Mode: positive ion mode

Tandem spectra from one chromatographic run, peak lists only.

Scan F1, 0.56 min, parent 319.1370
319.1407=1000  294.0833=117  254.1098=69  240.1402=62  158.0107=53  148.0601=85  143.1165=60  140.0340=64  134.0745=55  133.0502=76  130.0710=55  128.1048=53  110.0600=74  86.0927=60

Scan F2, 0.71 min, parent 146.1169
146.1192=724  136.0458=53  127.0291=69  118.0680=167  102.9685=114  101.1158=81  100.1108=1000

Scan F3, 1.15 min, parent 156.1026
156.0992=1000  149.9592=57  144.0002=113  138.0901=53  137.0681=81  124.9984=117  110.0937=69  109.0251=89  97.0680=142  79.0558=121

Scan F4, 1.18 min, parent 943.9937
943.9886=1000  922.0135=73  803.2484=65  800.4557=67  719.6104=65  702.2686=98  592.8067=65  452.9489=67  424.4147=86  362.4220=70  361.0905=104  283.1366=65  262.1294=70  226.9417=67

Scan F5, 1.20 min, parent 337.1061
337.1057=1000  331.2188=111  321.9347=84  319.0405=87  309.1803=81  305.1560=69  287.1224=75  279.9755=75  276.0665=69  223.0075=87  217.0822=81  165.0815=72  119.0457=78  98.9745=78

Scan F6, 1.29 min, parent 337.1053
337.1057=1000  335.2346=150  335.1664=130  335.1197=190  321.1257=165  320.1151=130  293.1676=140  267.1089=160  231.0398=135  220.1012=140  156.0801=115  148.0578=160  141.0735=135  126.0916=165

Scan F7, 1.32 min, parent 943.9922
943.9921=1000  882.4558=102  820.2256=88  810.0794=98  776.3819=88  625.8893=84  574.8140=84  503.0226=88  500.0334=116  428.8699=172  424.9380=88  378.8685=98  375.9650=102  306.9200=116

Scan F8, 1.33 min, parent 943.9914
943.9955=1000  881.2595=67  788.8442=76  765.5011=104  664.8311=56  654.8592=67  607.2064=64  563.1713=59  546.1229=53  532.6396=59  511.1254=73  498.9365=78  279.1135=70  228.9111=64

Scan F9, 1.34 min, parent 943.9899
943.9949=1000  941.4719=70  829.9218=103  755.7151=77  676.1861=103  572.8826=67  546.8992=113  520.9509=87  475.8790=77  453.9551=93  301.0128=67  261.0895=80  259.9590=117  198.1162=90

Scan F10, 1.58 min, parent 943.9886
943.9984=1000  798.0159=94  784.4629=97  747.8659=120  742.3757=109  720.5074=82  700.8859=79  678.9073=86  512.4894=116  496.6627=101  461.2349=109  436.3803=127  358.0047=109  161.0151=82

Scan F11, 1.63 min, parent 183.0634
183.0661=1000  179.9548=111  177.9743=120  170.0353=144  159.9728=423  156.9783=135  155.0012=135  142.9615=91  141.9598=385  137.0975=87  131.9690=149  130.9682=144  120.9533=130  85.1030=91

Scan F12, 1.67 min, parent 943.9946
943.9883=1000  887.7637=59  854.6823=62  844.7884=72  704.9578=66  699.3431=105  683.0206=72  668.8942=56  666.6635=52  541.2343=85  477.8994=66  386.1115=52  250.9050=75  171.1006=69

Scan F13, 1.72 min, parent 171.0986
171.0985=1000  167.0083=47  150.0080=73  149.9607=61  149.9401=50  130.0846=59  129.0761=61  127.1143=61  122.0205=53  107.0472=73  88.9067=45

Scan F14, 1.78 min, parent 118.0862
118.0854=1000  95.5126=106

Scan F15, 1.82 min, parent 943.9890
943.9939=1000  941.4828=106  940.9819=77  839.5574=94  765.0681=81  758.9249=94  604.3538=98  488.8736=110  479.8698=81  436.0406=106  422.4825=73  229.1300=81  204.0843=73  95.0123=89

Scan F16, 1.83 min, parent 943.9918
943.9940=1000  940.9735=82  826.4537=85  741.5316=94  739.2932=65  682.0640=88  541.2177=88  457.0970=82  441.8131=68  412.3972=62  379.0110=79  378.0283=74  368.1098=65  87.9771=62

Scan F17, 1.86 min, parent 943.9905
943.9932=1000  941.0240=79  797.0366=91  487.9769=72  485.4427=45  442.4049=53  436.0258=60  415.8023=45  356.0399=62  318.0132=84  290.9977=53  262.8738=48  217.0514=57  120.9864=57

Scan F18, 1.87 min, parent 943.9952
943.9900=1000  893.7872=95  889.0795=95  796.8925=95  758.7047=150  531.0015=79  424.4001=91  398.7615=79  355.0738=115  328.2177=87  296.0914=79  247.9780=91  247.9354=107  152.0566=83

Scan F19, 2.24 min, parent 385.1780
385.1745=1000  383.1717=112  324.1438=325  295.1406=129  255.0996=84  236.0999=101  223.0843=98  222.0668=106  219.0923=118  205.0712=81  197.0034=132  195.0931=190  154.0259=81  101.0650=87

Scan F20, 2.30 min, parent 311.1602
311.1606=1000  309.1811=826  293.1441=56  278.1002=88  277.1110=34  209.1276=97

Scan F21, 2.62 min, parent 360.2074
273.1909=435  266.2312=423  233.0647=565  210.1169=600  181.0420=529  177.1133=1000  173.0835=494  163.0458=459  134.0575=412  133.0837=541  89.0580=835  87.0462=565  86.0953=447  80.0548=447

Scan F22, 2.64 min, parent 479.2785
476.2427=306  416.7003=191  305.1558=196  258.0057=201  239.1549=373  221.1222=187  202.0881=215  199.1005=239  195.1242=249  193.1273=177  177.1131=435  155.0739=258  133.0875=536  89.0598=1000

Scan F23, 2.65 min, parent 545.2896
545.2883=1000  543.2845=42  542.7787=154  542.2770=260  393.2146=40  305.1572=40  239.1495=35  217.1054=33  207.0523=34  133.0849=93  131.0721=27  90.0617=43  89.0603=116  87.0426=50

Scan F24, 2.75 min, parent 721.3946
721.3913=1000  719.3816=59  718.8823=171  718.3840=220  481.2596=73  437.2393=60  349.1835=71  305.1577=56  243.1243=80  177.1147=80  134.0917=67  133.0872=253  89.0600=267  87.0427=72

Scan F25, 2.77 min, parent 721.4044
719.3834=241  718.8902=478  718.3835=194  525.2864=359  481.2550=220  437.2357=203  393.2090=261  333.1847=197  283.1762=209  219.1196=243  177.1133=461  133.0843=786  89.0598=1000  87.0425=319

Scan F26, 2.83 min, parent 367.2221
367.2240=401  303.0491=69  273.1667=81  256.0577=95  185.1373=245  184.1335=1000  184.1043=109  173.0719=79  138.0900=119  136.0733=93  126.0890=123  126.0583=99  110.0589=79  85.0644=67

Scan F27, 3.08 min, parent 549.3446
549.3467=423  547.3547=189  547.3101=136  301.1890=415  300.1750=275  299.1747=1000  269.1294=223  256.1815=136  239.1098=140  227.1564=143  212.1301=302  210.1127=238  197.0872=136  126.0895=136

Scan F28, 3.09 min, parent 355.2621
355.2658=1000  265.1069=121  247.1672=104  203.1462=121  181.1353=148  177.1009=111  175.1125=168  161.1322=158  159.1165=221  145.0978=151  135.1143=168  119.0845=148  107.0766=168  81.0694=181

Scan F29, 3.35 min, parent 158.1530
158.1569=1000  153.0065=164  134.9959=79  128.9524=107  125.0664=41  116.1055=82  98.9754=91

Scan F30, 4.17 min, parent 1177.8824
786.5959=127  785.5925=270  375.2907=62  358.2829=279  357.2793=1000  339.2676=75  247.1699=44  215.1783=46

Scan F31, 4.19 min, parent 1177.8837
786.5969=180  785.5927=384  375.2890=89  358.2826=248  357.2790=1000  339.2682=71

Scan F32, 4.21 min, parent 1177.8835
786.5957=203  785.5940=310  376.2896=41  375.2921=92  359.2880=44  358.2833=245  357.2794=1000  339.2665=41  221.1536=52  195.1393=40

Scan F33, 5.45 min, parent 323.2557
323.2546=1000  293.0251=92  283.2619=144  247.2449=187  199.1665=92  191.1783=147  177.1631=92  115.0746=101  111.1182=83  109.1045=117  97.0585=123  95.0847=98  83.0868=172  81.0683=95

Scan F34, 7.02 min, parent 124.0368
124.0361=1000  115.9652=243

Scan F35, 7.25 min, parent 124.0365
124.0361=1000  107.0592=292  106.0167=815

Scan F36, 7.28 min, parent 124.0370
124.0859=1000  124.0390=262  123.0924=73  123.0722=69

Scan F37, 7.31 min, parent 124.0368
124.0847=1000  123.0916=117  123.0781=102

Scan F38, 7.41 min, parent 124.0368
124.0380=1000  109.0417=203  106.0290=316  97.0106=173

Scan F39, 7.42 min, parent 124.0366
124.0354=1000  122.0235=122  116.9689=200  97.0081=270

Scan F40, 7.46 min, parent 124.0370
124.0858=1000  124.0383=458  123.0837=146

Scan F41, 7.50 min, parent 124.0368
124.0351=1000  83.0600=440

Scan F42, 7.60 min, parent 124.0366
124.0392=1000  84.0491=333

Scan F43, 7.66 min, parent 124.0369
124.0868=1000  124.0358=208  123.0905=327

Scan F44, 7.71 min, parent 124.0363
124.1230=40  124.0864=1000  124.0333=219  123.0825=83

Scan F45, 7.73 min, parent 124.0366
124.0360=1000  83.0589=117

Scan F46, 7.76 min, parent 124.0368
124.0352=1000  97.0502=339  83.0570=259

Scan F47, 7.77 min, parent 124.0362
96.0393=1000

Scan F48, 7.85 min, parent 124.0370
124.0862=1000  124.0340=211  123.1143=134  123.0942=247

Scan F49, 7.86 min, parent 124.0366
124.0374=1000  84.0434=190

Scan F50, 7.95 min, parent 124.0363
124.0364=1000  83.0520=393

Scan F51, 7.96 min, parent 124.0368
124.0370=1000  107.0082=446

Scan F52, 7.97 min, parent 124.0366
124.0859=1000  124.0364=323  124.0076=72  123.0904=110

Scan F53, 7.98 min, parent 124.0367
124.0335=1000  84.0825=359

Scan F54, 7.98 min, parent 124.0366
124.0355=1000  108.0546=180

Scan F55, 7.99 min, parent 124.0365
124.0388=1000  83.0645=155

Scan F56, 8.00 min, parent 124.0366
124.0866=1000  124.0347=312  123.1164=62  123.0883=102

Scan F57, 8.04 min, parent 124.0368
124.0380=1000  83.0611=337

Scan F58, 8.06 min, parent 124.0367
124.0356=1000  108.0643=173  82.9373=173

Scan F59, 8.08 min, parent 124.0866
124.0873=1000  124.0350=317  123.0889=130

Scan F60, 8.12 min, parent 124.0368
124.0867=1000  124.0369=69  123.1122=18  123.0884=112
